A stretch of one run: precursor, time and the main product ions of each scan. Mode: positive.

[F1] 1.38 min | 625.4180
74.097: 100%
147.186: 9%
183.163: 24%
185.159: 34%

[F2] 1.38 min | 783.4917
74.097: 86%
147.186: 17%
183.162: 100%
185.159: 16%
292.228: 6%
401.294: 10%
403.290: 6%

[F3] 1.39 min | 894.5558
74.097: 85%
147.186: 19%
183.162: 100%
185.159: 34%
292.228: 7%
294.224: 5%
401.294: 17%
403.291: 23%
405.288: 5%

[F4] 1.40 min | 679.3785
74.097: 63%
96.079: 8%
132.055: 100%
134.052: 18%
147.185: 6%
183.162: 25%
185.158: 8%
205.145: 13%
241.121: 11%
243.117: 8%
350.185: 6%
352.184: 6%

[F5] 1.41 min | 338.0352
205.098: 18%
297.008: 20%
315.019: 100%
338.036: 6%

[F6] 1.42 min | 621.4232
74.097: 100%
147.186: 10%
183.162: 54%
185.159: 13%

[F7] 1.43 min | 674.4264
74.097: 100%
147.186: 15%
183.162: 82%
185.160: 16%

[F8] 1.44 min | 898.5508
74.097: 100%
147.186: 21%
183.163: 76%
184.166: 7%
185.159: 71%
219.876: 4%
219.900: 5%
294.225: 8%
403.291: 20%
405.287: 20%

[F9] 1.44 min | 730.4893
74.097: 100%
147.186: 13%
183.162: 84%
185.159: 17%

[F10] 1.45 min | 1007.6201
74.097: 100%
77.990: 6%
91.899: 6%
147.185: 24%
183.162: 93%
184.166: 9%
185.159: 88%
211.966: 7%
294.226: 12%
401.292: 15%
403.292: 36%
405.288: 30%

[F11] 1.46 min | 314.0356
137.108: 7%
174.038: 5%
179.952: 12%
188.951: 12%
206.962: 7%
212.996: 5%
237.033: 5%
245.015: 18%
255.043: 25%
263.025: 4%
273.010: 8%
291.019: 100%
309.031: 21%
314.035: 7%

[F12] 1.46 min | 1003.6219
74.097: 64%
147.186: 16%
183.162: 100%
185.160: 30%
292.228: 6%
294.224: 4%
401.293: 27%
403.292: 27%
405.287: 4%

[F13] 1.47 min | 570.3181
74.097: 60%
96.079: 11%
132.055: 100%
134.052: 26%
183.163: 11%
205.143: 7%
241.121: 6%

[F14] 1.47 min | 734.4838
74.097: 100%
147.186: 12%
183.162: 49%
185.159: 48%
217.259: 4%

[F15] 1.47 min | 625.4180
74.097: 100%
147.186: 9%
183.162: 27%
185.159: 36%

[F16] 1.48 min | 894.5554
74.097: 81%
147.186: 16%
183.162: 100%
185.159: 31%
292.228: 6%
294.225: 5%
401.294: 15%
403.291: 23%
405.290: 5%

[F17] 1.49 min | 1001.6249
74.097: 51%
147.186: 15%
183.162: 100%
185.159: 12%
292.229: 6%
401.294: 35%
403.291: 19%

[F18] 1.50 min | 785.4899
74.097: 100%
147.186: 14%
183.162: 96%
185.159: 35%
294.224: 5%
401.293: 6%
403.289: 10%

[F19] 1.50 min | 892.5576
74.097: 69%
147.186: 15%
183.162: 100%
185.159: 15%
292.228: 7%
401.294: 23%
403.291: 13%

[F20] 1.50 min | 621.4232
74.097: 100%
147.186: 9%
183.162: 49%
185.159: 12%

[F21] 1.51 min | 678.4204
74.097: 100%
75.100: 5%
132.055: 27%
147.186: 11%
183.162: 50%
185.159: 45%
219.881: 11%
525.288: 9%

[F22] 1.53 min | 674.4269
74.097: 100%
147.186: 15%
183.162: 82%
185.160: 15%

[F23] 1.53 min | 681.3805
74.097: 76%
96.079: 11%
132.055: 100%
134.052: 46%
147.186: 7%
183.162: 17%
185.159: 12%
205.144: 14%
207.141: 7%
241.120: 9%
243.118: 12%
352.184: 8%

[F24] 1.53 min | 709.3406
153.138: 7%
181.133: 12%
193.133: 5%
209.128: 5%
358.124: 4%
360.138: 8%
471.209: 18%
499.203: 100%
501.218: 13%

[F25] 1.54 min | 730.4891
74.097: 100%
147.186: 13%
183.162: 80%
185.159: 16%

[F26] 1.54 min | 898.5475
74.097: 100%
147.186: 15%
183.162: 76%
184.166: 6%
185.159: 73%
292.228: 5%
294.224: 6%
403.289: 23%
405.289: 22%

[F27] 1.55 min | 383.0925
70.066: 6%
187.956: 7%
201.102: 28%
205.968: 8%
217.134: 10%
258.035: 6%
273.045: 5%
301.040: 17%
319.051: 100%

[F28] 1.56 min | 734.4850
74.097: 100%
147.186: 13%
183.162: 53%
185.159: 49%

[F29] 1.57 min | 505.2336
84.960: 61%
102.970: 11%
285.112: 34%
295.098: 9%
303.123: 20%
313.107: 100%
331.117: 36%
336.123: 5%

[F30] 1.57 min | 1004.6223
74.097: 64%
147.186: 11%
183.162: 100%
184.166: 22%
185.160: 24%
186.162: 9%
217.753: 10%
292.230: 6%
303.329: 8%
401.294: 16%
402.298: 11%
403.291: 22%
404.291: 13%
405.288: 5%

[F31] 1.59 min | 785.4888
74.097: 100%
147.186: 17%
183.163: 98%
185.159: 35%
292.226: 7%
403.292: 11%

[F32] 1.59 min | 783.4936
74.097: 84%
147.186: 15%
183.162: 100%
185.159: 15%
292.227: 8%
401.295: 11%
403.290: 7%

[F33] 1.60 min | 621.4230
74.097: 100%
147.186: 9%
183.162: 51%
185.159: 13%

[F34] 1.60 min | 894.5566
74.097: 87%
147.186: 18%
183.162: 100%
185.159: 32%
292.229: 7%
294.225: 5%
401.294: 15%
403.291: 25%
405.287: 5%

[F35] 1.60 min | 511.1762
74.097: 23%
75.100: 6%
183.163: 5%
184.165: 4%
187.956: 6%
258.035: 12%
273.046: 8%
283.074: 4%
301.040: 15%
319.051: 100%
342.064: 5%
511.174: 5%

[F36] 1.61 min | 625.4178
74.097: 100%
147.186: 9%
183.162: 24%
185.159: 38%

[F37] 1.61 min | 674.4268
74.097: 100%
147.186: 14%
183.162: 86%
185.159: 19%

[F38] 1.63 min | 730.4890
74.097: 100%
147.186: 13%
183.162: 83%
185.159: 17%

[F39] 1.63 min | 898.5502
74.097: 100%
132.054: 4%
147.186: 21%
183.163: 80%
184.166: 8%
185.159: 80%
294.224: 9%
296.223: 5%
403.290: 22%
405.288: 25%

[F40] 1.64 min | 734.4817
74.097: 100%
147.186: 13%
183.162: 50%
185.159: 46%

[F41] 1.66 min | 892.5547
74.097: 73%
147.186: 14%
183.162: 100%
185.159: 14%
292.229: 7%
401.294: 22%
403.291: 13%

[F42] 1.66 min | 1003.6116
74.097: 59%
147.186: 14%
183.162: 100%
185.159: 24%
292.227: 7%
401.294: 27%
403.291: 37%
405.286: 6%

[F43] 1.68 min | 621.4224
74.097: 100%
147.186: 9%
183.162: 49%
185.159: 12%

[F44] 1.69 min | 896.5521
74.097: 100%
147.186: 20%
183.162: 98%
184.166: 4%
185.159: 58%
292.228: 4%
294.225: 8%
401.295: 10%
403.290: 22%
405.289: 15%

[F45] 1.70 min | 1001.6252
74.097: 55%
147.185: 12%
183.162: 100%
185.159: 14%
292.227: 7%
401.294: 42%
403.291: 20%

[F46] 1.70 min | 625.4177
74.097: 100%
147.186: 9%
183.162: 26%
185.159: 37%

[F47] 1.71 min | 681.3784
74.097: 70%
96.079: 11%
132.055: 100%
134.052: 42%
183.162: 14%
185.159: 10%
205.144: 14%
207.140: 9%
241.120: 9%
243.118: 11%
303.310: 6%
303.350: 7%
350.185: 5%
352.183: 11%

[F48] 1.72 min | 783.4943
74.097: 98%
147.186: 14%
183.162: 100%
185.159: 14%
292.227: 8%
401.295: 10%
403.287: 6%

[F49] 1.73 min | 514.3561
74.097: 100%
147.186: 6%
183.163: 18%
185.160: 17%

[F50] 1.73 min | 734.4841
74.097: 100%
147.186: 12%
183.162: 53%
185.159: 48%

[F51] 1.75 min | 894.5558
74.097: 82%
147.186: 17%
183.162: 100%
185.159: 32%
292.228: 8%
294.225: 6%
401.294: 17%
403.291: 26%

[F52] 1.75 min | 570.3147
74.097: 75%
96.079: 12%
132.055: 100%
134.052: 28%
183.163: 12%
205.144: 12%
207.142: 4%
241.120: 6%
243.120: 5%
343.080: 6%

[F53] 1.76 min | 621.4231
74.097: 100%
147.186: 10%
183.162: 49%
185.159: 12%

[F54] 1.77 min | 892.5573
74.097: 73%
147.186: 13%
183.162: 100%
185.159: 15%
292.228: 7%
401.294: 22%
403.291: 14%

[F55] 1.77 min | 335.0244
261.980: 15%
271.053: 6%
299.048: 5%
317.058: 100%
335.024: 62%

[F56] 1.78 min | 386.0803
264.101: 7%
299.047: 10%
301.062: 16%
317.058: 100%
345.053: 17%

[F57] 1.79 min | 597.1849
74.097: 6%
325.066: 9%
327.081: 4%
343.077: 100%
353.062: 12%
371.072: 26%
569.190: 10%

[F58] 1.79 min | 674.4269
74.097: 100%
147.186: 10%
183.163: 81%
185.159: 15%

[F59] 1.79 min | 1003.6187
74.097: 64%
147.186: 15%
183.162: 100%
185.159: 27%
292.227: 7%
294.225: 4%
401.294: 28%
403.292: 32%
405.287: 6%

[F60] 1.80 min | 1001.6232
74.097: 51%
147.186: 12%
183.162: 100%
185.160: 13%
292.228: 7%
401.294: 32%
403.292: 15%

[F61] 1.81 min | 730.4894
74.097: 100%
147.186: 13%
183.162: 84%
185.159: 17%

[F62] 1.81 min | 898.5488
74.097: 100%
147.185: 22%
183.162: 91%
184.165: 6%
185.159: 79%
294.225: 7%
303.344: 7%
401.294: 5%
403.291: 25%
405.287: 20%

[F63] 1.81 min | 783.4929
74.097: 97%
147.186: 15%
183.162: 100%
185.159: 15%
292.228: 6%
401.293: 9%
403.292: 8%

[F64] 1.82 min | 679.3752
74.097: 68%
96.079: 8%
132.055: 100%
134.052: 18%
183.162: 26%
185.159: 8%
205.144: 15%
241.120: 12%
243.117: 6%
350.187: 8%
352.183: 5%

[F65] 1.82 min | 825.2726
187.123: 13%
215.118: 25%
243.113: 15%
295.055: 10%
323.051: 5%
341.061: 100%
519.150: 6%
537.161: 25%
565.156: 57%

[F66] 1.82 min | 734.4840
74.097: 100%
147.186: 12%
183.162: 49%
185.159: 49%

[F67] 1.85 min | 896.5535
74.097: 97%
147.186: 19%
183.162: 100%
185.159: 57%
292.228: 6%
294.225: 7%
401.292: 10%
403.291: 26%
405.289: 12%

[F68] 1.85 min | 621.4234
74.097: 100%
147.186: 9%
183.162: 53%
185.159: 12%

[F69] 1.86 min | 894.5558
74.097: 87%
147.186: 17%
183.162: 100%
185.159: 32%
217.258: 6%
292.229: 7%
294.226: 6%
401.294: 15%
403.291: 22%
405.288: 4%

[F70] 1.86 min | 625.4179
74.097: 100%
147.185: 9%
183.162: 24%
185.159: 38%

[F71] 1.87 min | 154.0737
70.066: 90%
112.027: 10%
126.079: 7%
136.039: 8%
137.071: 4%
154.074: 100%

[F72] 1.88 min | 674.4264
74.097: 100%
147.186: 12%
183.162: 82%
185.159: 15%

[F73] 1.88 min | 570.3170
74.097: 72%
96.079: 12%
132.055: 100%
134.052: 24%
183.162: 12%
205.144: 9%
241.122: 5%
343.078: 8%
344.081: 10%

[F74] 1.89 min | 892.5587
74.097: 69%
147.186: 15%
183.162: 100%
185.159: 15%
292.228: 7%
401.294: 22%
403.291: 14%

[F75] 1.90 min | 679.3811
74.097: 65%
96.079: 9%
132.055: 100%
134.052: 19%
147.186: 4%
183.162: 23%
185.159: 6%
205.144: 16%
241.121: 12%
243.118: 6%
350.186: 7%
352.183: 8%

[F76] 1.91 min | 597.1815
343.077: 100%
353.061: 17%
371.072: 4%
569.188: 12%

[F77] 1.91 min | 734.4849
74.097: 100%
147.186: 13%
183.162: 49%
185.159: 43%

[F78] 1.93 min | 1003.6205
74.097: 61%
147.186: 16%
183.162: 100%
185.159: 28%
292.229: 7%
401.294: 29%
403.292: 33%
405.289: 6%

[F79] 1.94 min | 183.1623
57.071: 8%
70.066: 5%
72.938: 8%
74.097: 100%
113.964: 16%
131.974: 9%
155.118: 5%
159.969: 5%
160.052: 15%

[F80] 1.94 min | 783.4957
74.097: 97%
147.186: 13%
183.162: 100%
185.159: 18%
292.228: 8%
345.053: 4%
401.293: 9%
403.291: 7%
539.171: 6%

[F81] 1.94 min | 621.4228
74.097: 100%
147.186: 10%
183.162: 50%
185.159: 12%

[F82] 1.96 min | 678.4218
74.097: 100%
75.100: 5%
132.055: 19%
133.059: 5%
147.186: 11%
183.162: 44%
184.165: 4%
185.159: 34%

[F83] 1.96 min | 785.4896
74.097: 100%
147.186: 16%
183.162: 82%
185.159: 33%
218.963: 11%
292.229: 5%
294.225: 4%
401.293: 5%
403.290: 9%

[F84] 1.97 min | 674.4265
74.097: 100%
147.185: 13%
183.162: 86%
185.159: 14%
292.229: 4%

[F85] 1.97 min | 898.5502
74.097: 100%
147.186: 20%
183.162: 79%
184.165: 5%
185.159: 65%
294.225: 5%
296.222: 5%
303.336: 6%
403.292: 20%
405.287: 19%
745.412: 12%

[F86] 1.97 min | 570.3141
74.097: 70%
96.079: 13%
132.055: 100%
134.052: 25%
183.162: 13%
205.144: 9%

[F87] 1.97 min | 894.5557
74.097: 85%
147.186: 15%
183.162: 100%
185.159: 31%
292.228: 5%
294.225: 4%
401.294: 15%
403.291: 24%

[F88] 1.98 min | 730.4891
74.097: 100%
147.186: 12%
183.162: 86%
185.159: 17%

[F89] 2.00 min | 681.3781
74.097: 69%
96.079: 13%
132.055: 100%
134.052: 50%
147.186: 5%
183.162: 24%
185.160: 10%
205.143: 15%
207.141: 6%
241.121: 10%
243.118: 12%
350.186: 5%
352.185: 9%

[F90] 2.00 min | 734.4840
74.097: 100%
147.186: 13%
183.162: 50%
185.159: 50%

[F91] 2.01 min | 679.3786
74.097: 67%
96.079: 10%
132.055: 100%
134.052: 20%
147.186: 4%
183.163: 19%
185.159: 8%
205.144: 15%
241.121: 14%
243.117: 6%
350.186: 7%
352.182: 7%

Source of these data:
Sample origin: Bacillus subtilis
Treatment: sulfamethoxazole
Project: ChemProp2-Xenobiotic Metabolism
